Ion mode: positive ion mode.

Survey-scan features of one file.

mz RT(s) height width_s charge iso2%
665.079 237 1.7e2 3 1 -
643.147 237 1.2e2 3 1 10
1274.230 237 1.0e2 2 1 -
611.153 237 5.7e3 4 - -
633.147 237 1.9e2 3 - -
609.144 237 6.8e1 4 - -
351.160 238 6.6e1 3 - -
128.953 238 5.9e1 40 - -
757.215 239 5.7e1 4 - -
595.166 241 2.1e2 3 - -
130.968 241 6.8e1 85 - -
337.060 243 7.4e1 5 - -
245.188 244 8.3e1 3 - -
565.152 245 3.4e3 3 1 9
547.146 245 1.0e2 3 1 -
787.231 246 6.1e1 3 - -
340.074 247 7.2e2 3 - -
730.047 247 2.8e2 3 1 -
341.084 247 1.8e2 3 - -
437.992 247 1.5e2 4 - -
1068.114 247 1.5e2 3 1 -
434.014 247 1.0e2 4 - -
699.119 247 7.0e1 2 - -
449.103 248 1.9e3 3 1 8
448.102 249 9.2e1 3 - -
471.093 249 6.4e1 3 - -
619.070 250 7.3e1 4 1 -
566.158 251 2.1e3 4 1 6
547.144 251 2.3e2 4 1 5
618.070 251 9.8e1 3 - -
1182.219 251 8.0e1 3 - -
587.138 251 2.0e2 4 1 -
664.077 251 6.8e1 4 - -
1151.300 252 5.4e1 4 1 -
236.182 256 3.3e2 4 - -
596.171 258 3.3e3 4 1 7
433.113 258 3.6e2 3 1 -
648.078 258 2.8e2 4 - -
617.148 258 2.5e2 4 1 -
649.086 258 1.9e2 4 - -
1242.236 258 1.5e2 3 - -
1211.311 258 9.8e1 2 1 -
651.087 258 5.3e1 4 - -
1245.242 259 5.5e1 3 - -
480.225 261 2.6e2 2 1 -
757.200 264 4.4e3 3 1 12
565.154 265 1.7e2 3 1 -
483.240 266 6.2e1 3 - -
787.211 266 4.4e3 4 1 13
626.182 266 2.9e3 3 1 8
647.159 266 2.0e2 4 1 -
463.125 266 1.5e2 4 - -
679.096 266 1.3e2 3 1 -
819.203 266 8.3e1 4 - -
809.186 266 7.3e1 4 - -
840.128 266 5.9e1 4 - -
480.223 268 2.0e2 3 1 -
482.241 271 1.2e2 3 - -
801.222 272 5.9e1 2 - -
595.168 272 1.6e2 5 - -
683.147 273 2.6e2 3 1 -
433.114 275 3.9e2 3 1 -
347.170 278 6.2e1 4 - -
578.195 280 6.4e1 3 - -
503.193 280 2.5e2 3 1 -
520.196 280 8.0e1 4 - -
311.129 280 8.0e1 2 1 -
285.134 280 7.4e1 4 - -
593.147 280 7.4e1 4 - -
358.141 280 6.7e1 4 - -
339.073 281 2.7e2 3 - -
757.200 281 2.7e2 3 1 -
593.155 281 9.0e1 6 1 -
787.204 282 9.5e1 4 1 -
331.157 283 5.3e1 2 - -
147.047 283 6.4e1 3 - -
463.124 284 3.5e2 3 1 -
449.107 285 3.6e2 3 - -
655.192 286 6.0e1 2 - -
339.075 286 9.6e1 4 - -
321.062 288 9.9e1 3 - -
823.203 291 1.7e2 4 - -
801.223 292 7.0e3 3 1 13
855.143 292 1.1e2 4 - -
854.144 292 8.9e1 3 - -
741.206 293 3.8e3 3 1 11
493.133 293 5.2e2 3 1 7
763.190 293 8.6e1 3 - -
177.057 293 5.5e1 5 - -
771.207 293 9.9e3 4 1 11
331.082 293 5.5e2 3 1 -
793.198 294 2.0e2 5 1 -
825.132 294 1.5e2 3 - -
775.213 294 1.1e2 3 - -
655.188 296 2.7e2 3 1 -
347.082 296 1.1e2 5 1 -
347.077 296 7.5e1 4 1 -
515.157 298 1.4e2 3 - -
639.192 303 8.3e2 3 1 11
609.188 304 8.1e1 4 - -
141.962 304 5.4e1 54 - -
577.155 307 3.5e2 4 1 -
625.179 308 2.5e2 3 - -
741.204 309 4.7e2 3 1 15
317.033 309 6.2e1 5 - -
801.225 310 1.1e2 3 - -
771.215 311 3.9e2 4 1 14
336.185 312 7.4e1 3 - -
353.087 316 2.6e2 3 - -
859.195 317 1.4e2 4 1 -
493.123 319 4.1e3 3 1 -
985.261 319 8.9e2 3 1 21
495.141 319 4.4e2 4 - -
1038.173 319 1.4e2 4 1 -
588.079 319 1.0e2 4 1 37
331.081 319 9.9e1 4 - -
1007.244 319 6.7e1 4 - -
1531.308 319 5.9e1 3 - -
492.127 319 1.2e2 5 - -
463.125 321 4.2e2 4 1 -
465.223 323 6.2e1 4 - -
465.225 327 5.5e1 4 - -
831.235 331 2.1e2 3 - -
745.205 332 6.9e1 5 1 -
493.135 332 3.4e2 4 - -
759.209 332 9.3e1 4 1 -
719.220 333 4.9e2 3 1 12
689.209 333 4.7e2 3 1 15
515.153 333 1.8e2 3 1 -
719.224 339 7.0e1 4 1 -
801.227 341 1.8e2 4 1 -
802.223 341 6.6e1 4 - -
567.175 342 5.5e1 4 - -
689.210 344 5.6e2 3 1 12
771.211 346 6.1e1 4 - -
411.038 348 3.0e2 4 1 9
579.141 349 6.4e1 4 - -
579.133 350 5.5e1 6 - -
557.163 351 1.4e2 4 1 -
128.953 362 6.6e1 90 - -
699.193 363 7.6e1 4 - -
130.968 364 7.4e1 99 - -
689.209 369 7.5e1 7 - -
430.126 380 6.0e1 5 - -
761.232 385 7.3e2 5 1 12
557.166 385 3.5e2 5 1 6
801.225 385 1.8e2 4 1 -
796.266 385 1.1e2 5 1 -
873.181 385 7.6e1 4 1 -
186.958 395 5.5e1 15 - -
186.959 404 5.4e1 15 - -
130.969 412 7.6e1 56 - -
331.080 426 5.9e2 5 1 -
128.954 427 6.2e1 14 - -
527.159 428 2.4e2 6 1 -
266.062 429 6.5e1 5 - -
351.215 429 4.5e2 6 1 -
275.201 429 4.2e2 6 1 -
710.373 429 1.8e2 3 1 22
711.374 429 1.2e2 6 1 -
195.141 429 1.1e2 6 - -
383.153 429 8.1e1 5 - -
293.211 430 2.4e2 6 - -
364.136 430 1.6e2 6 - -
293.214 430 2.4e2 4 1 -
158.963 436 1.4e2 198 - -
113.965 437 7.7e1 352 - -
527.158 439 1.3e2 6 - -
141.962 439 5.5e1 38 - -
128.953 444 6.2e1 36 - -
295.228 455 1.7e2 6 1 -
277.216 455 9.5e1 5 - -
353.230 455 2.5e2 6 1 -
714.403 455 1.0e2 4 1 -
307.087 455 6.4e1 7 - -
266.062 455 6.2e1 6 - -
195.139 456 1.0e2 4 - -
277.219 456 1.2e2 7 - -
307.091 456 6.0e1 4 1 -
186.960 469 6.0e1 38 - -
607.312 475 7.4e1 8 - -
638.242 476 8.4e1 6 - -
549.307 476 2.1e2 7 1 9
567.320 477 9.4e1 7 1 -
186.957 480 5.4e1 4 - -
130.968 485 7.6e1 48 - -
128.953 485 7.0e1 80 - -
158.963 494 1.5e2 48 - -
186.962 511 5.5e1 5 - -
158.963 514 1.3e2 108 - -
186.958 528 5.6e1 8 1 -
130.969 532 7.0e1 77 - -
387.179 546 6.9e2 8 1 6
409.164 546 2.9e2 8 - -
418.223 546 1.6e2 9 1 -
795.341 546 7.2e1 6 - -
404.209 546 7.0e1 7 - -
474.252 547 6.3e1 8 - -
105.071 547 1.0e2 8 1 -
121.066 547 7.0e1 7 - -
